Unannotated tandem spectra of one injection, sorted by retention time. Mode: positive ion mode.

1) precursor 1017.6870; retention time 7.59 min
478.3504:146,
496.3313:920,
504.3780:113,
510.3826:81,
522.3401:999,
536.3478:68,
625.5095:484,
679.3923:78

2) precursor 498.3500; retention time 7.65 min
104.1068:450,
105.1101:152,
184.0735:999,
185.0770:380,
186.0776:250,
480.3356:101,
498.3460:233

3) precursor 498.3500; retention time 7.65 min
104.1429:95,
184.0847:312,
185.0876:114,
478.7034:63,
479.4369:999,
480.3797:735

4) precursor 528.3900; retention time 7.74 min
104.1069:470,
184.0735:999,
510.3833:106,
528.3939:374

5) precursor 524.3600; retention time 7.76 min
184.1176:342,
185.1143:135,
186.0802:51,
504.4397:47,
505.4662:999,
506.4214:980

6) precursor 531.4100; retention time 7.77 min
104.1069:437,
105.1102:125,
184.0736:999,
185.0772:376,
186.0779:201,
513.3957:116,
531.4053:250

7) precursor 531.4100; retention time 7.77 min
184.0518:335,
185.0548:116,
186.0829:50,
511.6237:56,
512.4989:990,
513.4476:999,
531.4048:139

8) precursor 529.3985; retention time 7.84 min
184.1092:256,
185.0884:57,
511.4963:348,
512.4506:999

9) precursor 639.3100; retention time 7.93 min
393.0866:54,
394.0901:87,
395.0923:68,
526.1846:179,
527.1871:298,
582.2466:312,
583.2496:999,
639.3123:154

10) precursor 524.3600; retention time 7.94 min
184.0794:290,
185.0780:99,
186.1081:48,
469.1774:174,
505.4604:678,
506.4470:999

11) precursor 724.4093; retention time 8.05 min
663.4403:425,
664.5203:604,
675.6268:336,
689.5734:499,
690.5543:385,
692.6202:295,
705.7020:401,
706.5568:999,
707.5570:853,
716.1135:480

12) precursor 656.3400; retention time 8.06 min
621.4362:43,
638.6894:100,
639.4042:999

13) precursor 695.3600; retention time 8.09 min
391.4410:271,
565.3663:536,
607.3765:288,
635.3536:999,
637.4298:273,
651.6606:340,
659.0739:261,
676.6426:268,
677.5762:993,
686.7127:660

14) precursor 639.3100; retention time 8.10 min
338.0265:42,
393.0862:46,
394.0897:112,
395.0920:76,
526.1837:167,
527.1872:338,
582.2467:209,
583.2498:999,
639.3120:131

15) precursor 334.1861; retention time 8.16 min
99.1240:213,
101.0977:342,
113.0791:181,
115.0858:199,
157.1271:173,
169.1678:230,
215.1818:257,
299.2339:197,
316.2480:615,
317.1815:999

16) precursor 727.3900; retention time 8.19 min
369.1826:83,
613.2695:375,
669.3318:999,
727.3859:412

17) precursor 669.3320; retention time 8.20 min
181.0263:211,
245.0942:78,
283.1099:126,
313.1204:329,
369.1830:999,
501.1447:41,
557.2077:528,
613.2701:809,
669.3325:319

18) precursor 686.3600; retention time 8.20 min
133.0865:71,
184.0736:99,
226.0624:104,
230.0948:187,
241.0619:99,
245.0952:126,
369.1813:91,
386.2096:999,
401.2094:817,
669.3390:106

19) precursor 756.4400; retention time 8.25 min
133.0865:69,
184.0736:78,
369.1833:159,
557.2083:74,
613.2692:463,
669.3311:999,
756.4340:120

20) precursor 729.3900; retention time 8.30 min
669.4155:89,
670.4555:587,
671.4249:999

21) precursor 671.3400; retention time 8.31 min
181.0261:152,
314.1237:170,
369.1826:351,
370.1862:555,
371.1888:434,
558.2098:286,
559.2123:430,
614.2712:319,
615.2760:999,
671.3354:568

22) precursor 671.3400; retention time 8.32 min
369.2148:41,
370.1929:60,
558.2857:55,
559.2763:43,
613.4386:125,
614.4014:999,
615.3177:837

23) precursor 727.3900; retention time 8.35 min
369.1807:78,
613.2675:272,
669.3320:999,
727.3836:323

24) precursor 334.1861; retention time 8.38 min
97.0898:326,
101.0950:311,
109.0440:245,
113.0709:246,
167.0473:188,
169.1308:311,
171.1515:300,
215.1042:299,
316.2532:793,
317.2563:999

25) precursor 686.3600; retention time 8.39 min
431.2162:59,
556.4822:78,
626.4290:59,
627.5202:58,
628.3812:50,
651.5240:115,
667.8653:49,
668.6104:180,
669.5754:999

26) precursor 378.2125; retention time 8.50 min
99.0760:120,
113.1354:91,
115.0997:102,
157.1261:110,
248.1868:96,
319.2011:999,
343.1914:104,
359.2670:65,
360.2796:289,
361.1799:228

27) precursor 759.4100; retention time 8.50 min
184.0736:119,
241.0628:65,
245.0939:100,
371.1983:51,
401.2090:999,
402.2124:101,
701.3588:389,
702.3618:70

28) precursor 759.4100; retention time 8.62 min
184.0736:105,
241.0630:54,
245.0937:104,
283.2638:97,
284.2672:46,
371.1996:55,
401.2092:999,
701.3591:503

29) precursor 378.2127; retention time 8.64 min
97.0594:270,
99.1006:633,
113.1110:321,
115.0510:413,
141.0906:247,
157.0977:479,
248.1342:252,
319.2718:306,
360.2858:999,
361.1790:931

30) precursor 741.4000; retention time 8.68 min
521.3737:53,
522.4070:70,
523.3405:44,
611.3549:118,
653.4412:45,
681.3398:74,
683.3579:999,
722.8962:55,
723.6265:213,
724.5361:150

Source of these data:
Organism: Homo sapiens
Instrument: LTQ Velos ETD
Sample: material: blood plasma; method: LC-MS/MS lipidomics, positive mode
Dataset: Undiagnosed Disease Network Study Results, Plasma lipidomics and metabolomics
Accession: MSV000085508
